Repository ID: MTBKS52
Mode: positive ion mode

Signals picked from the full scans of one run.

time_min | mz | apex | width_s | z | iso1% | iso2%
0.06 | 263.862 | 8.1e0 | 4 | - | - | -
0.08 | 139.022 | 7.1e0 | 5 | - | - | -
0.09 | 128.957 | 2.3e1 | 4 | - | - | -
0.10 | 139.972 | 2.2e1 | 7 | - | - | -
0.10 | 153.956 | 4.1e0 | 4 | - | - | -
0.13 | 159.971 | 1.0e1 | 3 | - | - | -
0.14 | 149.965 | 8.1e0 | 3 | - | - | -
0.14 | 101.973 | 5.1e0 | 4 | - | - | -
0.16 | 146.943 | 5.1e0 | 4 | - | - | -
0.17 | 143.966 | 2.3e1 | 7 | - | - | -
0.18 | 186.961 | 1.5e1 | 8 | - | - | -
0.18 | 184.981 | 7.3e0 | 5 | - | - | -
0.19 | 135.950 | 1.1e1 | 5 | - | - | -
0.19 | 128.031 | 5.1e0 | 4 | - | - | -
0.20 | 185.991 | 2.3e1 | 8 | - | - | -
0.20 | 107.956 | 7.2e0 | 5 | - | - | -
0.20 | 137.972 | 6.1e0 | 2 | - | - | -
0.22 | 114.973 | 9.1e0 | 12 | - | - | -
0.22 | 236.953 | 5.9e0 | 4 | - | - | -
0.23 | 241.889 | 8.1e0 | 7 | - | - | -
0.25 | 111.026 | 5.1e0 | 5 | - | - | -
0.25 | 145.936 | 2.3e1 | 11 | - | - | -
0.25 | 177.994 | 6.1e0 | 3 | - | - | -
0.27 | 107.956 | 7.1e0 | 3 | - | - | -
0.28 | 303.885 | 4.1e0 | 4 | - | - | -
0.29 | 145.968 | 1.4e1 | 3 | - | - | -
0.30 | 143.963 | 2.4e1 | 4 | - | - | -
0.30 | 111.978 | 7.1e0 | 4 | - | - | -
0.30 | 107.074 | 6.6e0 | 9 | - | - | -
0.30 | 102.096 | 1.9e1 | 3 | - | - | -
0.31 | 158.970 | 4.1e1 | 3 | - | - | -
0.31 | 236.947 | 5.1e0 | 6 | - | - | -
0.32 | 155.010 | 2.9e1 | 13 | - | - | -
0.33 | 117.940 | 1.7e1 | 23 | - | - | -
0.33 | 135.951 | 1.6e1 | 8 | - | - | -
0.34 | 141.002 | 7.1e0 | 4 | - | - | -
0.34 | 102.951 | 5.1e0 | 6 | - | - | -
0.34 | 140.961 | 4.1e0 | 7 | - | - | -
0.36 | 185.988 | 1.5e1 | 4 | - | - | -
0.38 | 201.013 | 1.4e1 | 3 | - | - | -
0.38 | 118.945 | 1.3e1 | 6 | - | - | -
0.38 | 262.873 | 5.5e0 | 6 | - | - | -
0.39 | 112.960 | 6.1e0 | 5 | - | - | -
0.41 | 149.959 | 7.3e0 | 4 | - | - | -
0.41 | 158.010 | 7.1e0 | 5 | - | - | -
0.42 | 118.951 | 8.4e0 | 4 | - | - | -
0.43 | 185.994 | 1.2e1 | 5 | - | - | -
0.45 | 102.019 | 4.1e0 | 4 | - | - | -
0.46 | 128.960 | 2.3e1 | 7 | - | - | -
0.46 | 115.965 | 5.8e0 | 4 | - | - | -
0.46 | 303.881 | 4.1e0 | 7 | - | - | -
0.46 | 140.958 | 3.4e0 | 7 | - | - | -
0.47 | 155.007 | 2.6e1 | 6 | - | - | -
0.47 | 182.965 | 8.8e0 | 3 | - | - | -
0.47 | 112.963 | 6.7e0 | 9 | - | - | -
0.47 | 130.014 | 5.2e0 | 4 | - | - | -
0.50 | 258.895 | 1.0e1 | 11 | - | - | -
0.52 | 143.967 | 2.2e1 | 11 | - | - | -
0.53 | 121.125 | 5.1e0 | 3 | - | - | -
0.57 | 102.096 | 2.6e1 | 19 | - | - | -
0.58 | 155.010 | 2.9e1 | 4 | - | - | -
0.58 | 186.966 | 1.7e1 | 9 | - | - | -
0.58 | 156.019 | 8.1e0 | 6 | - | - | -
0.59 | 146.942 | 4.1e0 | 6 | - | - | -
0.60 | 158.969 | 3.8e1 | 12 | - | - | -
0.60 | 182.990 | 7.5e0 | 4 | - | - | -
0.61 | 139.964 | 1.3e1 | 4 | - | - | -
0.62 | 130.972 | 2.6e1 | 7 | - | - | -
0.62 | 100.933 | 4.1e0 | 4 | - | - | -
0.63 | 155.011 | 3.0e1 | 3 | - | - | -
0.65 | 163.939 | 5.1e0 | 3 | - | - | -
0.67 | 143.964 | 2.1e1 | 3 | - | - | -
0.68 | 146.169 | 4.1e1 | 3 | - | - | -
0.69 | 139.966 | 7.1e0 | 4 | - | - | -
0.70 | 411.931 | 3.9e1 | 4 | - | - | -
0.70 | 528.895 | 3.9e1 | 3 | - | - | -
0.70 | 441.886 | 3.6e1 | 3 | - | - | -
0.70 | 105.005 | 2.4e1 | 3 | - | - | -
0.70 | 125.038 | 6.0e0 | 4 | - | - | -
0.71 | 189.104 | 4.3e1 | 4 | - | - | -
0.71 | 123.045 | 4.3e1 | 4 | - | - | -
0.71 | 300.911 | 3.8e1 | 3 | - | - | -
0.71 | 555.879 | 3.6e1 | 3 | - | - | -
0.71 | 498.914 | 3.1e1 | 2 | - | - | -
0.71 | 133.004 | 2.8e1 | 2 | - | - | -
0.71 | 152.048 | 2.3e1 | 4 | - | - | -
0.71 | 110.269 | 1.9e1 | 2 | - | - | -
0.71 | 115.990 | 1.5e1 | 4 | - | - | -
0.71 | 116.993 | 1.4e1 | 4 | - | - | -
0.71 | 190.104 | 9.0e0 | 4 | - | - | -
0.72 | 683.821 | 1.4e1 | 3 | - | - | -
0.72 | 151.955 | 1.4e1 | 4 | - | - | -
0.72 | 330.859 | 1.4e1 | 3 | - | - | -
0.73 | 100.028 | 4.3e1 | 4 | - | - | -
0.73 | 117.947 | 2.9e1 | 4 | - | - | -
0.73 | 156.022 | 1.5e1 | 3 | - | - | -
0.73 | 245.878 | 1.2e1 | 4 | - | - | -
0.78 | 530.769 | 4.3e1 | 3 | - | - | -
0.79 | 1333.390 | 3.1e1 | 2 | - | - | -
0.79 | 1144.433 | 4.1e1 | 2 | - | - | -
